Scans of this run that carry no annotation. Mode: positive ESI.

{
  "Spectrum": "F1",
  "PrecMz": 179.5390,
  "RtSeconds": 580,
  "moz": [98.964, 121.029, 93.035, 111.045, 165.079, 133.100, 57.933, 92.973, 121.062, 152.070, 97.943, 153.064, 94.027, 109.029, 165.069],
  "I": [1.000, 0.160, 0.140, 0.094, 0.091, 0.068, 0.066, 0.060, 0.060, 0.060, 0.057, 0.054, 0.051, 0.051, 0.051]
}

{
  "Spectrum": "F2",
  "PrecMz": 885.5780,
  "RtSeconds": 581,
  "moz": [885.578, 144.115, 464.947, 474.911, 568.292, 552.966, 312.187, 517.912, 873.993, 705.046, 446.690, 727.376, 800.246, 630.916, 634.653, 803.981, 726.244, 841.124, 865.468],
  "I": [1.000, 0.079, 0.040, 0.037, 0.034, 0.033, 0.031, 0.031, 0.029, 0.028, 0.027, 0.027, 0.027, 0.026, 0.026, 0.025, 0.022, 0.022, 0.022]
}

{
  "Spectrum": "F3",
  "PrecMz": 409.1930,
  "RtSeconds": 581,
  "moz": [149.104, 261.050, 196.105, 377.189, 122.951, 125.094, 244.092, 236.181, 271.124, 233.174, 263.191, 323.008, 369.160, 291.074, 369.140, 181.077, 265.041, 351.161, 337.212, 337.199, 185.114, 261.096],
  "I": [1.000, 0.907, 0.741, 0.722, 0.704, 0.611, 0.611, 0.500, 0.500, 0.445, 0.445, 0.445, 0.445, 0.407, 0.407, 0.389, 0.389, 0.389, 0.381, 0.373, 0.371, 0.371]
}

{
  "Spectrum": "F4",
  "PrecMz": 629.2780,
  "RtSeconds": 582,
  "moz": [629.287, 473.282, 565.254, 409.041, 235.114, 262.146, 523.928, 365.222, 601.412, 217.186, 605.054, 155.072, 191.178, 454.976, 595.347, 600.271, 601.245, 117.071, 586.398, 451.000, 541.208, 571.976],
  "I": [1.000, 0.119, 0.106, 0.074, 0.063, 0.054, 0.054, 0.050, 0.047, 0.039, 0.036, 0.035, 0.035, 0.035, 0.035, 0.033, 0.033, 0.032, 0.032, 0.030, 0.030, 0.030]
}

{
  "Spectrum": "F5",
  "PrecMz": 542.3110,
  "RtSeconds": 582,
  "moz": [507.267, 483.363, 284.944, 277.110, 392.282, 439.203, 447.171, 497.151, 501.238, 273.940, 281.156, 508.921, 391.143, 497.244, 501.177, 97.023, 533.828, 325.004],
  "I": [1.000, 0.674, 0.652, 0.630, 0.630, 0.630, 0.630, 0.630, 0.609, 0.565, 0.456, 0.456, 0.435, 0.435, 0.435, 0.413, 0.413, 0.391]
}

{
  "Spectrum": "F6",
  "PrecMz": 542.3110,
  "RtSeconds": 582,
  "moz": [383.747, 130.162, 524.403, 147.013, 391.246, 112.112, 186.060, 249.181, 408.777, 468.364, 265.159, 295.017, 457.124, 442.799, 502.113, 145.123, 371.896, 382.112, 89.060, 342.085, 360.148, 185.096],
  "I": [1.000, 0.837, 0.721, 0.675, 0.675, 0.652, 0.652, 0.605, 0.605, 0.605, 0.582, 0.558, 0.558, 0.488, 0.488, 0.465, 0.465, 0.465, 0.442, 0.442, 0.442, 0.419]
}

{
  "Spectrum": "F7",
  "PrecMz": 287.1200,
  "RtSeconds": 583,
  "moz": [109.104, 218.109, 111.010, 201.175, 181.104, 284.980, 123.081, 148.119, 190.122, 187.907, 200.999, 272.123, 164.053, 185.023, 268.983, 269.189, 105.069, 118.074, 134.098, 162.131, 268.974],
  "I": [1.000, 0.881, 0.833, 0.833, 0.714, 0.643, 0.619, 0.595, 0.595, 0.571, 0.500, 0.500, 0.476, 0.476, 0.476, 0.476, 0.452, 0.452, 0.428, 0.428, 0.428]
}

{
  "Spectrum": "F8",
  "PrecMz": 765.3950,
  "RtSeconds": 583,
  "moz": [405.188, 725.362, 289.113, 289.098, 331.118, 406.193, 290.103, 215.770, 383.197, 406.173, 414.654, 734.419, 726.602, 257.038, 406.105, 489.129, 699.623, 729.417, 331.092, 252.143, 362.224, 383.218],
  "I": [1.000, 0.493, 0.400, 0.353, 0.163, 0.156, 0.133, 0.114, 0.091, 0.086, 0.084, 0.079, 0.077, 0.072, 0.070, 0.070, 0.070, 0.061, 0.058, 0.056, 0.051, 0.051]
}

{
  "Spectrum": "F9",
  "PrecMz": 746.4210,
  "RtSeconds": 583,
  "moz": [384.204, 385.207, 385.223, 386.215, 383.201, 383.214, 387.148, 384.226, 665.095, 387.132, 567.799, 267.211, 378.120, 565.729, 387.197, 551.832, 607.985, 593.283, 499.097, 594.031, 714.389, 384.995],
  "I": [1.000, 0.761, 0.557, 0.519, 0.403, 0.147, 0.119, 0.111, 0.042, 0.041, 0.035, 0.031, 0.030, 0.028, 0.027, 0.025, 0.025, 0.024, 0.022, 0.022, 0.022, 0.021]
}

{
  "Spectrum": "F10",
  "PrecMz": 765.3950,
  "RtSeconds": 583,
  "moz": [405.180, 289.105, 405.200, 725.384, 725.348, 331.120, 406.176, 406.192, 765.406, 383.211, 691.317, 666.388, 618.261, 750.414, 161.122, 581.280, 591.353, 726.445, 383.179, 617.249, 430.173, 303.105],
  "I": [1.000, 0.803, 0.737, 0.626, 0.495, 0.304, 0.150, 0.142, 0.125, 0.119, 0.116, 0.085, 0.074, 0.071, 0.068, 0.068, 0.068, 0.062, 0.060, 0.060, 0.057, 0.051]
}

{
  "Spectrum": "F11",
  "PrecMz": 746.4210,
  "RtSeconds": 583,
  "moz": [384.210, 385.210, 383.204, 386.212, 399.193, 188.113, 386.244, 707.924, 509.317, 387.199, 657.023, 384.182, 549.794, 662.436, 140.071, 327.133],
  "I": [1.000, 0.967, 0.669, 0.432, 0.056, 0.041, 0.035, 0.034, 0.033, 0.028, 0.025, 0.025, 0.025, 0.023, 0.020, 0.020]
}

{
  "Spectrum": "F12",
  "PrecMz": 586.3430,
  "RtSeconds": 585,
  "moz": [133.087, 444.066, 357.162, 89.061, 543.320, 416.240, 383.209, 368.208, 145.102, 502.315, 365.019, 301.065, 413.291, 569.370, 73.028, 102.073, 251.005, 389.202, 440.158, 499.096, 536.753, 569.499],
  "I": [1.000, 0.646, 0.602, 0.283, 0.274, 0.257, 0.248, 0.230, 0.212, 0.212, 0.195, 0.186, 0.186, 0.186, 0.177, 0.177, 0.177, 0.177, 0.177, 0.177, 0.177, 0.177]
}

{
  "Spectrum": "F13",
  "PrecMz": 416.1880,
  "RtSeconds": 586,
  "moz": [375.241, 334.860, 334.839, 375.129, 141.107, 155.115, 375.262, 349.831, 402.197, 375.186, 256.144, 319.217, 175.054, 259.202, 290.206, 335.185, 321.126, 398.263, 195.156, 376.209, 381.242, 416.185],
  "I": [1.000, 0.507, 0.437, 0.423, 0.408, 0.408, 0.408, 0.366, 0.366, 0.352, 0.338, 0.338, 0.324, 0.324, 0.324, 0.324, 0.310, 0.310, 0.296, 0.296, 0.296, 0.296]
}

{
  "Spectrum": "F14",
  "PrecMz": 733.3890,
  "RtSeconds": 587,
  "moz": [733.392, 526.296, 666.873, 716.402, 688.379, 243.122, 315.103, 325.789, 349.285, 718.875, 438.131, 565.647, 168.943, 710.594, 123.076, 112.963, 219.145, 235.842, 537.305, 572.952, 155.095, 165.128],
  "I": [1.000, 0.108, 0.071, 0.071, 0.069, 0.054, 0.054, 0.054, 0.054, 0.054, 0.052, 0.052, 0.050, 0.050, 0.045, 0.043, 0.043, 0.043, 0.043, 0.041, 0.039, 0.039]
}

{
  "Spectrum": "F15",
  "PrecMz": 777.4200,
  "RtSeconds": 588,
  "moz": [777.431, 562.946, 603.299, 258.049, 433.346, 501.245, 736.368, 500.796, 627.629, 639.666, 603.899, 425.417, 566.790, 587.234, 707.062, 763.127],
  "I": [1.000, 0.117, 0.063, 0.049, 0.045, 0.045, 0.037, 0.031, 0.030, 0.030, 0.028, 0.027, 0.027, 0.027, 0.027, 0.027]
}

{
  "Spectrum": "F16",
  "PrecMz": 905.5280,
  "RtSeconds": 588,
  "moz": [905.529, 280.145, 588.323, 865.990, 756.445, 864.991, 249.172, 627.800, 349.235, 685.404, 887.977, 143.941, 682.965, 127.034, 846.088, 661.814, 307.079, 723.401, 833.179, 859.343, 869.384],
  "I": [1.000, 0.098, 0.044, 0.041, 0.036, 0.036, 0.034, 0.032, 0.031, 0.031, 0.028, 0.027, 0.027, 0.026, 0.026, 0.025, 0.023, 0.023, 0.023, 0.023, 0.023]
}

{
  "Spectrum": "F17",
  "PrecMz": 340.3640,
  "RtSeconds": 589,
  "moz": [318.123, 155.061, 253.112, 323.247, 322.260, 225.166, 149.093, 93.971, 138.107, 162.128, 176.120, 120.091, 244.080, 242.096, 129.070, 253.103, 301.079, 322.248, 107.972, 154.003, 268.145, 281.147],
  "I": [1.000, 0.611, 0.514, 0.337, 0.326, 0.316, 0.295, 0.274, 0.274, 0.263, 0.263, 0.253, 0.253, 0.242, 0.221, 0.221, 0.221, 0.221, 0.211, 0.211, 0.211, 0.211]
}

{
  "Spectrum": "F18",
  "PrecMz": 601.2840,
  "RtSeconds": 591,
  "moz": [601.288, 210.095, 131.081, 413.090, 315.163, 398.823, 210.084, 561.315, 123.049, 419.229, 377.352, 401.100, 279.105, 321.231, 516.461, 478.944, 317.146, 556.347, 110.029, 502.253, 440.246, 488.146],
  "I": [1.000, 0.378, 0.272, 0.249, 0.240, 0.218, 0.191, 0.187, 0.160, 0.151, 0.138, 0.129, 0.125, 0.116, 0.116, 0.111, 0.107, 0.107, 0.102, 0.102, 0.098, 0.098]
}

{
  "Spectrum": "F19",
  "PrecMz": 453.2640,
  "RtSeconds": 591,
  "moz": [371.173, 371.158, 409.248, 218.170, 329.125, 345.200, 338.184, 186.936, 121.030, 129.073, 305.171, 265.186, 147.130, 336.905, 142.159, 372.168, 126.132, 229.081, 363.378, 435.228, 239.092, 267.847],
  "I": [1.000, 0.783, 0.116, 0.099, 0.094, 0.094, 0.085, 0.083, 0.069, 0.066, 0.066, 0.063, 0.061, 0.058, 0.055, 0.055, 0.052, 0.052, 0.052, 0.052, 0.050, 0.050]
}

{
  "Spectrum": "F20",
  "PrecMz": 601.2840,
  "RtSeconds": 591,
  "moz": [210.095, 359.258, 360.176, 311.040, 501.991, 501.256, 560.337, 541.898, 110.038, 379.780, 132.041, 309.122, 434.835, 559.369, 594.860, 119.951, 244.128, 287.063, 474.188, 519.158, 519.284, 210.075],
  "I": [1.000, 0.504, 0.248, 0.227, 0.227, 0.218, 0.206, 0.177, 0.156, 0.156, 0.149, 0.149, 0.149, 0.142, 0.142, 0.135, 0.135, 0.135, 0.135, 0.135, 0.135, 0.128]
}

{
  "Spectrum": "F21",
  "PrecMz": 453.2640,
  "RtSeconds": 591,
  "moz": [371.165, 343.203, 399.687, 367.040, 369.272, 372.157, 372.174, 142.153, 301.125, 324.086, 98.990, 114.896, 177.022, 115.072, 411.023, 275.123, 412.189, 418.373, 277.163, 393.185, 408.232, 89.059],
  "I": [1.000, 0.098, 0.087, 0.082, 0.082, 0.076, 0.076, 0.071, 0.066, 0.066, 0.061, 0.061, 0.061, 0.055, 0.055, 0.053, 0.053, 0.053, 0.050, 0.050, 0.050, 0.047]
}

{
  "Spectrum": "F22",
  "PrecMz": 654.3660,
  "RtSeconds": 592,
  "moz": [244.850, 638.184, 596.896, 571.986, 247.134, 533.053, 457.304, 333.130, 590.436, 348.157, 371.159, 519.020, 531.881, 608.369, 341.086, 89.067, 627.291],
  "I": [1.000, 0.800, 0.675, 0.650, 0.625, 0.600, 0.575, 0.550, 0.550, 0.525, 0.500, 0.500, 0.500, 0.500, 0.475, 0.450, 0.450]
}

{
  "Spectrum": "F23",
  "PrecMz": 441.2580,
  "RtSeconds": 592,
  "moz": [260.139, 401.251, 247.132, 165.033, 310.127, 311.085, 355.050, 357.131, 319.162, 339.054, 330.213, 265.141, 287.123, 180.897, 95.091, 197.136, 215.173, 216.014, 224.101, 259.135, 262.130, 279.157],
  "I": [1.000, 0.866, 0.808, 0.770, 0.770, 0.712, 0.635, 0.500, 0.481, 0.481, 0.462, 0.443, 0.423, 0.404, 0.385, 0.385, 0.385, 0.385, 0.385, 0.385, 0.385, 0.385]
}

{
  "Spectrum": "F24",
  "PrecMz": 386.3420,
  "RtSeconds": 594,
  "moz": [304.302, 345.139, 346.259, 283.186, 305.316, 120.969, 199.055, 247.099, 368.258, 160.046, 207.172, 183.076, 305.342, 138.133, 305.889, 340.178, 275.106, 345.240, 369.205, 89.966, 200.936],
  "I": [1.000, 0.082, 0.074, 0.060, 0.040, 0.039, 0.039, 0.039, 0.037, 0.035, 0.035, 0.034, 0.034, 0.032, 0.032, 0.032, 0.031, 0.031, 0.031, 0.029, 0.029]
}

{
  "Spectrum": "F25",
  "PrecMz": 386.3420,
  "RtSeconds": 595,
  "moz": [304.303, 305.308, 305.898, 305.293, 345.128, 258.828, 345.223, 345.196, 175.155, 257.186, 247.163, 258.892, 267.169, 275.055, 345.240, 159.101, 213.046, 222.038, 233.230, 295.130, 198.054, 220.165],
  "I": [1.000, 0.108, 0.106, 0.092, 0.063, 0.049, 0.040, 0.039, 0.033, 0.031, 0.030, 0.030, 0.030, 0.030, 0.030, 0.028, 0.028, 0.028, 0.028, 0.028, 0.027, 0.027]
}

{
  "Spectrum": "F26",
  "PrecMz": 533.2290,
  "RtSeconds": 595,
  "moz": [357.224, 177.080, 500.305, 145.113, 516.286, 189.129, 360.954, 379.184, 237.145, 365.161, 433.214, 391.264, 504.826, 95.010, 105.073, 142.938, 330.016, 411.131, 459.503, 488.986, 516.374, 252.141],
  "I": [1.000, 0.454, 0.454, 0.373, 0.360, 0.347, 0.334, 0.334, 0.320, 0.320, 0.320, 0.293, 0.267, 0.253, 0.253, 0.253, 0.253, 0.253, 0.253, 0.253, 0.253, 0.240]
}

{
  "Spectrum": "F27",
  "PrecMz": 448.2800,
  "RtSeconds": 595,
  "moz": [367.205, 279.951, 346.306, 235.915, 233.232, 128.142, 175.122, 310.283, 243.829, 255.078, 205.122, 288.054, 348.270, 373.156, 167.150, 332.147, 255.198, 305.242, 391.373, 408.215, 185.097, 289.053],
  "I": [1.000, 0.557, 0.544, 0.481, 0.418, 0.380, 0.380, 0.380, 0.316, 0.316, 0.304, 0.304, 0.304, 0.304, 0.291, 0.278, 0.266, 0.266, 0.266, 0.266, 0.240, 0.240]
}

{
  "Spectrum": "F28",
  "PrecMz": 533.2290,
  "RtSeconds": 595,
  "moz": [422.725, 391.696, 493.213, 451.178, 365.152, 362.775, 217.133, 495.827, 233.093, 214.160, 302.935, 309.280, 383.150, 475.280, 516.326, 408.173, 432.190, 479.445, 357.114, 247.940, 290.006, 373.129],
  "I": [1.000, 0.912, 0.853, 0.823, 0.795, 0.765, 0.735, 0.735, 0.677, 0.647, 0.647, 0.618, 0.618, 0.618, 0.618, 0.588, 0.588, 0.588, 0.559, 0.530, 0.530, 0.530]
}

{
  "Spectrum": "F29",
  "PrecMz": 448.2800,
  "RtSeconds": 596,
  "moz": [126.062, 135.094, 250.182, 339.157, 97.108, 367.189, 97.069, 408.205, 367.231, 181.139, 409.277, 346.299, 375.311, 389.037, 391.374, 250.167, 123.121, 130.968, 153.059, 235.077, 237.084, 319.215],
  "I": [1.000, 0.742, 0.645, 0.613, 0.548, 0.548, 0.484, 0.468, 0.451, 0.435, 0.435, 0.403, 0.387, 0.387, 0.355, 0.339, 0.322, 0.322, 0.322, 0.322, 0.322, 0.322]
}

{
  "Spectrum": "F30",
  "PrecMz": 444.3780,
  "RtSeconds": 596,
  "moz": [311.294, 404.218, 246.172, 209.130, 303.107, 166.063, 175.080, 407.252, 312.299, 387.132, 190.964, 211.089, 265.218, 280.013, 313.179, 403.255, 233.151, 346.953, 293.214, 217.115, 226.962, 283.276],
  "I": [1.000, 0.076, 0.067, 0.060, 0.058, 0.055, 0.055, 0.055, 0.044, 0.044, 0.042, 0.042, 0.042, 0.042, 0.042, 0.042, 0.041, 0.041, 0.039, 0.037, 0.035, 0.034]
}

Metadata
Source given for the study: cover crops
Preparation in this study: Root exudates analyzed by UPLC coupled to Xevo G2-XS Q-TOF mass spectrometer in fast DDA mode.
Material: root exudate
Data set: CoverCrop RootExudates LCMS/MS DDA
